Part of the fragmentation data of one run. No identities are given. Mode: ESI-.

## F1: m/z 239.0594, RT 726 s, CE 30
139.8625	9
140.0806	10
170.0324	9
171.1266	10
195.1387	24
214.2089	21
214.2223	19
223.0279	100

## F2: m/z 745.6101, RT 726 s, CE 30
62.0804	32
197.1498	28
302.8228	100
506.1343	28
550.4891	28
554.7571	33
625.1021	28
667.1669	34
675.3235	28
701.6339	33

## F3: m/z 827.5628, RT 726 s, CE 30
148.0018	89
278.9832	83
310.2046	97
442.1904	98
641.9922	100
658.2097	92

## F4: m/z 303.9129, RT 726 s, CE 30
50.3624	81
58.5627	76
62.0602	100
63.3141	83
203.2785	82

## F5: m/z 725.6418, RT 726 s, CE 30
62.0588	59
65.0313	51
90.8979	48
204.1923	52
289.2899	59
302.8200	97
302.8409	100
652.9055	66
714.5578	57

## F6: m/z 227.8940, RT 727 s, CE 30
62.0789	100
104.0505	67
112.9841	84
117.9757	66
121.8933	65
132.9251	74
167.8665	72
173.7847	75
188.7936	75
194.0656	72
205.9899	69
207.1692	66

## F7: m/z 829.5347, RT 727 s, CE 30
66.0606	8
168.0422	10
255.2331	32
256.2357	15
279.2330	26
280.2366	19
281.2488	11
302.8336	35
305.2482	100
306.2517	92
326.3018	8
562.3930	9

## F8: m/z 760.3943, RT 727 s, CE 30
59.9803	25
62.0648	31
62.0665	25
105.0705	27
124.9353	25
152.9949	63
159.8311	28
174.9047	23
234.2268	30
253.2174	100
255.2325	73
264.8602	28
281.2498	42
283.2640	62
302.8210	62
302.8428	60
380.0936	23
481.1595	26
503.7569	28
530.3180	29

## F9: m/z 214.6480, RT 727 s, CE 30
53.9010	71
59.0823	84
62.0767	100
138.9717	84
154.1893	87
192.8928	85

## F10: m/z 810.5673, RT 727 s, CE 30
61.9888	12
62.0756	12
75.9873	12
86.1073	11
131.0341	12
152.9951	60
196.2198	11
200.8538	12
283.2643	100
292.0770	12
302.8164	24
302.8365	47
303.2333	43
419.2554	23
582.2737	12
596.0925	15
636.3766	13
702.5249	19
702.5952	18
744.4908	14

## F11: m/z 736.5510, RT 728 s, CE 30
62.0652	67
149.1171	41
197.7675	39
242.2157	44
255.2317	45
302.8211	100
302.8413	69
318.9545	44
395.1800	50
431.8702	45
468.2552	48
516.3820	43
559.2012	42
660.9228	49
701.5101	81

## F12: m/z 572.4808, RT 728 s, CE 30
62.0690	31
63.9930	23
73.8801	22
112.0165	22
115.1184	22
116.9461	22
302.8285	100
311.0781	24
311.2025	23
356.7675	30
384.0426	21
546.8978	23

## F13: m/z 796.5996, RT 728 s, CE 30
56.9687	24
62.0720	27
98.8967	26
112.8562	27
241.2172	44
248.8926	25
281.2479	64
287.2862	100
302.8188	55
302.8402	70
315.0998	24
315.1208	24
334.3195	27
451.0305	28
591.2849	27
609.6899	33

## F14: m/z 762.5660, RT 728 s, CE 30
62.0906	39
93.9648	20
179.2115	26
276.7497	22
302.8258	100
401.7337	22
531.8326	26
641.2546	32
702.9047	30

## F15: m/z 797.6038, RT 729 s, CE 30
55.9894	2
62.0835	3
112.9845	3
154.9878	2
168.0422	3
241.2170	33
248.1796	2
288.2924	100
302.8322	10
466.2950	4
524.9010	2
578.3516	2
702.9413	3

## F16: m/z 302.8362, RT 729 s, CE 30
62.0819	28
130.1659	19
162.1533	18
244.7240	20
302.8333	100

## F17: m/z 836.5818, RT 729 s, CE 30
78.9580	35
113.1192	31
120.1545	25
152.9949	66
214.9608	95
214.9705	28
230.8850	32
237.2179	32
283.2646	100
303.2328	46
320.0154	27
329.2482	39
337.0714	33
363.8908	30
430.4484	30
485.3576	33
486.9614	38
545.3480	32
592.0581	28
605.0835	30
636.9345	33
777.0128	31

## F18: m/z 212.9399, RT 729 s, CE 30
90.0786	3
113.9633	3
166.9931	4
168.9885	100

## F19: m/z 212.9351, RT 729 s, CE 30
52.9996	3
113.1518	3
118.9230	4
139.8715	3
166.9924	3
168.9886	100

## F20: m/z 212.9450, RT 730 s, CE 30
62.0661	5
71.0511	3
112.9847	4
168.9885	100

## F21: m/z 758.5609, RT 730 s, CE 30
107.9642	23
119.9512	28
126.0004	26
197.0085	25
214.8938	100
401.0781	30
504.5413	34

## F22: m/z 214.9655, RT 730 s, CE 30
55.0247	88
135.1769	87
136.0950	96
152.1222	100
171.9661	86
185.0378	91
197.1180	96

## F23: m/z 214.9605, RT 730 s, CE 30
62.0806	94
118.9198	89
135.8885	100

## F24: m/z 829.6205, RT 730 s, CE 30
62.0799	9
101.8529	9
150.9429	9
161.0175	10
165.8201	10
174.1513	8
176.2028	10
255.2322	31
256.2357	26
263.3201	11
276.8939	8
279.2328	34
281.2490	11
285.9037	10
302.8149	19
302.8384	32
305.2487	94
306.2520	100
494.2354	10
702.6285	14
815.2163	11

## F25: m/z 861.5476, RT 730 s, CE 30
62.0792	23
147.1863	18
279.2318	19
283.2645	26
302.8316	100
322.1044	18
407.4739	17
500.1271	18
613.3486	18
702.7008	33
757.9150	21

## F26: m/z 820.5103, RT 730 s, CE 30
62.0769	29
104.1382	26
107.9773	25
269.2484	56
302.8256	100
303.2324	55
366.1868	28
377.4134	35
391.0067	29
392.0853	28
422.8145	26
569.2869	31
627.3241	28
702.6680	59
741.7097	28
793.5767	27
800.7054	29

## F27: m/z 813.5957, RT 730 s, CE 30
56.9230	31
61.0296	32
62.0762	41
105.1370	28
112.9846	100
152.9950	37
276.7599	30
302.8195	52
302.8408	73
308.1948	33
392.7696	32
413.1626	31
702.6324	41

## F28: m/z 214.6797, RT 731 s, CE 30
57.2423	78
83.6715	82
87.0766	81
89.5778	97
91.5732	90
93.1370	79
104.2223	89
106.5179	73
122.8271	100
174.7510	83
190.0479	77
192.7590	78
206.5468	91

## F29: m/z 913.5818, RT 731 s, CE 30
110.8858	26
131.0521	25
144.9258	25
181.1481	27
203.1730	30
214.1303	35
287.9703	28
302.8380	100
311.9996	32
362.1194	29
382.3306	28
428.0288	27
467.6668	28
703.6069	42

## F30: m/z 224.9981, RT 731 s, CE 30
62.0746	34
68.9948	23
111.0052	100
112.9844	31
137.9816	21
164.8628	27
181.0080	27
191.0375	25
224.9989	83

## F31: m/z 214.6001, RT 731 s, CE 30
59.1527	68
62.0406	100
64.3141	69
64.3898	69
78.7141	66
97.1671	80
99.7690	77

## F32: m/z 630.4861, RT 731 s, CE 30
54.9375	26
110.9070	30
287.2534	30
302.8304	100

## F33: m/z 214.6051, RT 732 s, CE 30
62.0935	100
138.0905	90
152.9650	80
155.0435	83

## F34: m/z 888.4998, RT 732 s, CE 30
62.0873	22
71.9796	18
82.0604	18
88.9065	16
118.1219	16
220.1813	16
241.0119	28
254.2250	17
283.2643	22
302.8291	100
305.2485	41
306.2506	26
393.0756	15
454.8998	23
498.0466	24
509.9353	19
703.0128	34

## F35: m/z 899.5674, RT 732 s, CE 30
73.9401	25
155.0644	21
214.8972	100
261.0438	29
266.2114	27
357.8230	30

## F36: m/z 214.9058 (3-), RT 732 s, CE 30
55.1825	77
56.4232	91
64.6230	81
67.4590	87
76.1990	80
85.9202	80
86.5682	88
103.7237	75
109.3149	78
125.3491	84
159.2519	87
204.1152	87
207.1040	89
213.3017	78
224.2473	99
240.9015	88
295.7126	79
302.8268	100
313.9561	90
344.4502	89
376.9747	83
579.6278	95

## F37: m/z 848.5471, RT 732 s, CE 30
90.1023	20
97.0985	22
152.9944	29
169.0628	21
272.3023	23
302.8166	38
302.8350	100
357.9209	20
394.8262	20
409.7443	20
546.9395	20
628.1512	25
691.6782	24
704.0293	43
712.4988	28
753.0031	24
821.4476	23

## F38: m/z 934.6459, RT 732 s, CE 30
222.1887	67
269.9890	70
302.8267	100
343.3097	78
486.1248	81
499.5915	73
606.5381	78

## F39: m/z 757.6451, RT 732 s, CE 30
62.0657	28
201.0369	24
267.2328	42
267.3310	31
281.2472	41
302.8249	100
302.8447	46
311.2872	27
447.2584	26
632.0121	26
662.4279	29

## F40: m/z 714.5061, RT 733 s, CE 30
89.0358	24
213.0577	41
213.0699	100
255.2327	32
279.2330	29
281.2499	24
302.8365	35
494.2241	25

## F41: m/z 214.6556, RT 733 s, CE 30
109.0462	100
149.9175	94
206.1057	86

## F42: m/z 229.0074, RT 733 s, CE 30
61.0765	4
68.9946	9
94.0622	4
112.9845	100
182.9880	33
208.9860	6

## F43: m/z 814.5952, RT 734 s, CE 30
60.0516	22
62.0694	31
75.9596	25
101.8967	21
110.1287	23
152.9948	51
182.9377	26
198.9811	24
231.8087	37
249.7380	25
283.2632	71
284.2675	47
302.8307	100
701.7076	38

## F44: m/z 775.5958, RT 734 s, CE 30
78.9579	39
152.9948	81
156.8871	28
200.9162	32
215.1137	56
227.0413	30
229.1535	33
262.3275	34
269.2483	87
270.2523	58
281.2480	100
532.0096	31
631.9772	33

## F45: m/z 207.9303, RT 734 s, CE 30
62.0798	100
85.9404	77
103.9190	95
130.0443	75
134.8519	65

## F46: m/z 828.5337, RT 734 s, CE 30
62.0906	5
76.0104	4
83.0693	4
255.2328	52
277.2169	11
279.2329	43
281.2488	24
302.8220	14
302.8430	9
305.2484	100
309.9348	4
330.1832	4
462.3018	4
469.3254	4

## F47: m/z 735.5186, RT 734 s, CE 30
77.9219	24
153.0282	23
153.0386	26
255.2336	47
302.8215	100
302.8430	55
423.9752	28
471.2778	25
536.6154	26
565.8463	24
644.0115	26
646.4389	24
707.3813	36

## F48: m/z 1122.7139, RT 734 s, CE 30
204.0920	16
211.9785	38
211.9906	100
266.0932	17
302.8337	29
399.0498	19
589.6817	20
909.8195	21
960.6315	20
968.4684	20

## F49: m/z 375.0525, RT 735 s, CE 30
54.9882	14
65.0666	14
68.0789	14
93.9849	14
107.0997	14
124.1026	19
203.9417	14
211.9651	13
211.9766	100
211.9889	25
302.8242	24
329.0468	28
341.0305	13

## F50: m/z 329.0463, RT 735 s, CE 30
51.9219	22
62.0672	36
96.9915	29
155.0135	28
272.7055	20
302.8271	100
309.0391	26

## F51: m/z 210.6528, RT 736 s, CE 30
50.9571	50
62.0816	87
112.9845	100
123.1125	57
160.0826	53
167.1069	52

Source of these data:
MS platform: Thermo Q Exactive HF-X Orbitrap
Sample: method: data-dependent MS2, negative mode; run type: pooled QC; chromatography: Reversed phase; Thermo Accucore C30 (150 x 2.1mm,2.6um); material: Hep3B Cells
Title: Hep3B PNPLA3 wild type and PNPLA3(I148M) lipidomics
